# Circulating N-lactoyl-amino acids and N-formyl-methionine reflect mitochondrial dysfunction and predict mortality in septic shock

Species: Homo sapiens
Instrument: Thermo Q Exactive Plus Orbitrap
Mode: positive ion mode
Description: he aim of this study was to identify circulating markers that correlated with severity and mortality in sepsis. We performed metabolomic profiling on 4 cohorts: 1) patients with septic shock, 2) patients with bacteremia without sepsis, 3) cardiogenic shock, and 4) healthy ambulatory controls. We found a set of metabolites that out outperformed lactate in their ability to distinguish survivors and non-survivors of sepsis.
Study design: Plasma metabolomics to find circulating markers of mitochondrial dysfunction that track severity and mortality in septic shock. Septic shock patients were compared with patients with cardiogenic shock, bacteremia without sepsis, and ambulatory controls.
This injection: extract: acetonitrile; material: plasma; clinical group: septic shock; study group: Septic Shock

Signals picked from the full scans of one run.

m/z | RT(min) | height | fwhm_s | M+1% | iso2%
201.984 | 4.68 | 2.3e5 | 6 | - | -
144.096 | 4.68 | 1.7e5 | 7 | - | -
502.192 | 4.68 | 1.6e5 | 10 | - | -
183.124 | 4.68 | 1.2e5 | 16 | - | -
145.099 | 4.68 | 1.1e5 | 12 | - | -
387.120 | 4.68 | 9.0e4 | 12 | - | -
156.077 | 4.70 | 5.0e5 | 15 | - | -
129.102 | 4.70 | 1.9e5 | 6 | - | -
181.097 | 4.70 | 1.2e5 | 4 | - | -
506.113 | 4.70 | 1.0e5 | 7 | - | -
104.109 | 4.72 | 1.2e6 | 7 | - | -
202.155 | 4.72 | 7.0e5 | 7 | - | -
98.096 | 4.72 | 2.3e5 | 5 | - | -
222.087 | 4.72 | 1.2e5 | 6 | - | -
511.101 | 4.72 | 1.1e5 | 6 | - | -
274.165 | 4.72 | 8.2e4 | 6 | - | -
521.084 | 4.72 | 7.9e4 | 5 | - | -
200.128 | 4.74 | 1.2e6 | 11 | - | -
134.118 | 4.74 | 1.0e6 | 4 | 14 | -
207.059 | 4.74 | 7.4e5 | 12 | - | -
178.086 | 4.74 | 5.4e5 | 6 | - | -
708.135 | 4.74 | 5.3e5 | 7 | 31 | -
605.624 | 4.74 | 4.0e5 | 6 | 61 | -
686.153 | 4.74 | 2.0e5 | 6 | - | -
675.162 | 4.74 | 1.9e5 | 7 | - | -
148.114 | 4.74 | 1.7e5 | 8 | - | -
913.156 | 4.74 | 1.4e5 | 5 | - | -
708.637 | 4.74 | 1.3e5 | 5 | 125 | -
269.059 | 4.74 | 1.1e5 | 9 | - | -
244.079 | 4.76 | 1.2e6 | 14 | 9 | -
258.109 | 4.76 | 7.0e5 | 5 | 11 | -
309.030 | 4.76 | 4.6e5 | 6 | - | -
126.066 | 4.76 | 4.2e5 | 6 | - | -
175.108 | 4.76 | 4.2e5 | 11 | - | -
386.117 | 4.76 | 3.4e5 | 14 | - | -
539.187 | 4.76 | 3.0e5 | 6 | - | -
375.140 | 4.76 | 2.8e5 | 7 | - | -
623.046 | 4.76 | 1.2e5 | 6 | - | -
329.080 | 4.76 | 7.2e4 | 6 | - | -
109.065 | 4.76 | 7.1e4 | 6 | - | -
168.063 | 4.78 | 1.5e6 | 5 | - | -
91.054 | 4.78 | 1.4e6 | 7 | 11 | -
286.128 | 4.78 | 1.1e6 | 6 | 17 | -
411.049 | 4.78 | 1.1e6 | 6 | 12 | -
95.049 | 4.78 | 9.6e5 | 5 | - | -
132.102 | 4.78 | 9.6e5 | 12 | - | -
158.067 | 4.78 | 8.9e5 | 5 | - | -
128.071 | 4.78 | 6.7e5 | 7 | - | -
380.095 | 4.78 | 6.1e5 | 6 | - | -
100.076 | 4.78 | 4.6e5 | 8 | - | -
118.065 | 4.78 | 4.2e5 | 7 | - | -
204.063 | 4.78 | 3.6e5 | 5 | - | -
121.065 | 4.78 | 3.3e5 | 7 | - | -
387.150 | 4.78 | 3.2e5 | 9 | - | -
183.078 | 4.78 | 3.1e5 | 7 | - | -
111.044 | 4.78 | 3.1e5 | 6 | - | -
226.045 | 4.78 | 2.9e5 | 6 | 26 | -
408.099 | 4.78 | 2.9e5 | 7 | - | -
201.160 | 4.78 | 2.8e5 | 6 | - | -
132.044 | 4.78 | 2.7e5 | 9 | - | -
507.161 | 4.78 | 2.3e5 | 5 | - | -
228.010 | 4.78 | 2.2e5 | 6 | - | -
351.062 | 4.78 | 2.0e5 | 6 | - | -
320.197 | 4.78 | 2.0e5 | 11 | - | -
396.069 | 4.78 | 1.6e5 | 5 | - | -
327.155 | 4.78 | 1.5e5 | 5 | - | -
307.026 | 4.78 | 1.5e5 | 6 | - | -
103.054 | 4.78 | 1.5e5 | 6 | - | -
438.234 | 4.78 | 1.4e5 | 5 | - | -
677.652 | 4.78 | 1.2e5 | 5 | - | -
137.060 | 4.78 | 1.2e5 | 7 | - | -
427.024 | 4.78 | 1.2e5 | 6 | - | -
350.121 | 4.78 | 1.1e5 | 11 | - | -
416.166 | 4.78 | 1.0e5 | 5 | - | -
223.108 | 4.78 | 9.7e4 | 5 | - | -
194.102 | 4.78 | 9.4e4 | 13 | - | -
433.032 | 4.78 | 9.0e4 | 5 | - | -
94.065 | 4.78 | 7.3e4 | 7 | - | -
348.069 | 4.80 | 8.3e5 | 6 | 31 | -
391.101 | 4.80 | 8.1e5 | 6 | - | -
192.038 | 4.80 | 5.6e5 | 6 | - | -
219.098 | 4.80 | 5.4e5 | 6 | - | -
279.156 | 4.80 | 5.0e5 | 7 | - | -
318.191 | 4.80 | 4.8e5 | 5 | - | -
170.056 | 4.80 | 4.1e5 | 6 | - | -
390.105 | 4.80 | 2.8e5 | 5 | - | -
407.076 | 4.80 | 2.7e5 | 5 | - | -
90.091 | 4.80 | 2.5e5 | 7 | - | -
189.019 | 4.80 | 2.1e5 | 6 | - | -
273.144 | 4.80 | 2.0e5 | 5 | - | -
408.074 | 4.80 | 1.9e5 | 6 | - | -
326.087 | 4.80 | 1.9e5 | 9 | - | -
107.049 | 4.80 | 1.9e5 | 7 | - | -
381.187 | 4.80 | 1.8e5 | 5 | - | -
767.349 | 4.80 | 1.7e5 | 5 | - | -
101.071 | 4.80 | 1.5e5 | 12 | - | -
577.087 | 4.80 | 1.1e5 | 5 | - | -
116.107 | 4.80 | 1.0e5 | 13 | - | -
645.348 | 4.80 | 8.6e4 | 9 | - | -
343.114 | 4.80 | 8.3e4 | 9 | - | -
224.095 | 4.80 | 7.0e4 | 7 | - | -
223.054 | 4.80 | 6.7e4 | 12 | - | -
477.213 | 4.80 | 6.3e4 | 13 | - | -
372.066 | 4.82 | 6.4e5 | 6 | - | -
256.036 | 4.82 | 1.7e5 | 6 | - | -
276.181 | 4.82 | 1.6e5 | 6 | - | -
435.252 | 4.82 | 1.3e5 | 6 | - | -
167.037 | 4.82 | 1.3e5 | 7 | - | -
175.017 | 4.82 | 1.1e5 | 5 | - | -
110.071 | 4.82 | 1.1e5 | 18 | - | -
300.130 | 4.82 | 9.4e4 | 5 | - | -
317.139 | 4.82 | 9.1e4 | 13 | - | -
124.039 | 4.82 | 6.3e4 | 14 | - | -
122.081 | 4.84 | 1.3e6 | 12 | - | -
260.070 | 4.84 | 7.6e5 | 6 | 12 | -
136.043 | 4.84 | 4.2e5 | 7 | - | -
180.088 | 4.84 | 3.4e5 | 7 | - | -
159.113 | 4.84 | 3.2e5 | 9 | - | -
677.180 | 4.84 | 2.9e5 | 5 | - | -
157.061 | 4.84 | 2.7e5 | 11 | - | -
373.160 | 4.84 | 2.4e5 | 7 | - | -
169.058 | 4.84 | 1.9e5 | 6 | - | -
404.618 | 4.84 | 1.8e5 | 7 | - | -
187.108 | 4.84 | 1.1e5 | 25 | - | -
263.160 | 4.84 | 8.7e4 | 5 | - | -
158.093 | 4.84 | 7.1e4 | 7 | - | -
121.040 | 4.86 | 1.4e6 | 4 | - | -
475.192 | 4.86 | 1.4e6 | 5 | - | -
141.066 | 4.86 | 8.2e5 | 5 | - | -
175.071 | 4.86 | 7.4e5 | 6 | - | -
319.107 | 4.86 | 7.0e5 | 15 | 14 | -
485.162 | 4.86 | 6.7e5 | 5 | 21 | -
110.060 | 4.86 | 6.5e5 | 6 | - | -
286.085 | 4.86 | 6.0e5 | 6 | - | -
453.117 | 4.86 | 6.0e5 | 5 | - | -
129.066 | 4.86 | 4.9e5 | 9 | - | -
74.024 | 4.86 | 4.7e5 | 6 | - | -
497.081 | 4.86 | 4.5e5 | 5 | - | -
218.150 | 4.86 | 3.8e5 | 6 | - | -
201.984 | 4.86 | 3.4e5 | 9 | - | -
118.129 | 4.86 | 3.1e5 | 6 | - | -
157.097 | 4.86 | 2.8e5 | 7 | - | -
188.103 | 4.86 | 2.8e5 | 7 | - | -
147.076 | 4.86 | 2.8e5 | 8 | - | -
252.098 | 4.86 | 2.5e5 | 7 | - | -
118.100 | 4.86 | 2.0e5 | 5 | - | -
380.715 | 4.86 | 1.6e5 | 5 | - | -
73.078 | 4.86 | 1.6e5 | 7 | - | -
245.150 | 4.86 | 1.5e5 | 12 | - | -
628.129 | 4.86 | 1.4e5 | 7 | - | -
118.068 | 4.86 | 1.4e5 | 19 | - | -
252.090 | 4.86 | 1.2e5 | 6 | - | -
307.096 | 4.86 | 1.0e5 | 6 | - | -
275.081 | 4.86 | 9.1e4 | 12 | - | -
279.134 | 4.86 | 8.4e4 | 11 | - | -
337.142 | 4.86 | 8.2e4 | 8 | - | -
96.081 | 4.86 | 6.9e4 | 6 | - | -
158.067 | 4.88 | 1.5e6 | 8 | 6 | -
118.082 | 4.88 | 1.1e6 | 8 | - | -
268.075 | 4.88 | 7.2e5 | 6 | - | -
119.084 | 4.88 | 6.7e5 | 7 | - | -
190.107 | 4.88 | 3.8e5 | 6 | - | -
222.079 | 4.88 | 3.5e5 | 6 | - | -
303.112 | 4.88 | 3.4e5 | 5 | - | -
315.105 | 4.88 | 3.3e5 | 7 | - | -
242.113 | 4.88 | 2.5e5 | 5 | - | -
208.064 | 4.88 | 2.5e5 | 5 | - | -
454.601 | 4.88 | 2.2e5 | 6 | - | -
390.248 | 4.88 | 1.5e5 | 5 | - | -
162.050 | 4.88 | 1.4e5 | 7 | - | -
115.061 | 4.88 | 1.3e5 | 12 | - | -
295.151 | 4.88 | 9.9e4 | 11 | - | -
148.060 | 4.88 | 9.8e4 | 11 | - | -
103.050 | 4.88 | 7.2e4 | 15 | - | -
243.101 | 4.90 | 1.4e6 | 6 | - | -
523.048 | 4.90 | 9.1e5 | 6 | - | -
188.128 | 4.90 | 8.7e5 | 6 | - | -
228.098 | 4.90 | 7.7e5 | 6 | - | -
773.077 | 4.90 | 7.4e5 | 5 | - | -
218.059 | 4.90 | 7.1e5 | 8 | - | -
158.081 | 4.90 | 7.0e5 | 5 | - | -
104.082 | 4.90 | 5.4e5 | 6 | - | -
93.045 | 4.90 | 5.0e5 | 5 | - | -
167.049 | 4.90 | 4.8e5 | 7 | - | -
108.011 | 4.90 | 4.5e5 | 5 | - | -
493.130 | 4.90 | 4.4e5 | 5 | - | -
215.096 | 4.90 | 3.6e5 | 6 | - | -
127.021 | 4.90 | 3.5e5 | 5 | - | -
293.136 | 4.90 | 2.8e5 | 5 | - | -
143.049 | 4.90 | 2.7e5 | 6 | - | -
648.062 | 4.90 | 2.4e5 | 5 | - | -
197.069 | 4.90 | 2.3e5 | 5 | - | -
137.027 | 4.90 | 2.2e5 | 5 | - | -
618.145 | 4.90 | 2.1e5 | 5 | - | -
176.092 | 4.90 | 2.0e5 | 7 | - | -
118.072 | 4.90 | 2.0e5 | 7 | - | -
118.101 | 4.90 | 1.9e5 | 6 | - | -
174.033 | 4.90 | 1.8e5 | 12 | - | -
120.102 | 4.90 | 1.7e5 | 5 | - | -
353.131 | 4.90 | 1.7e5 | 5 | - | -
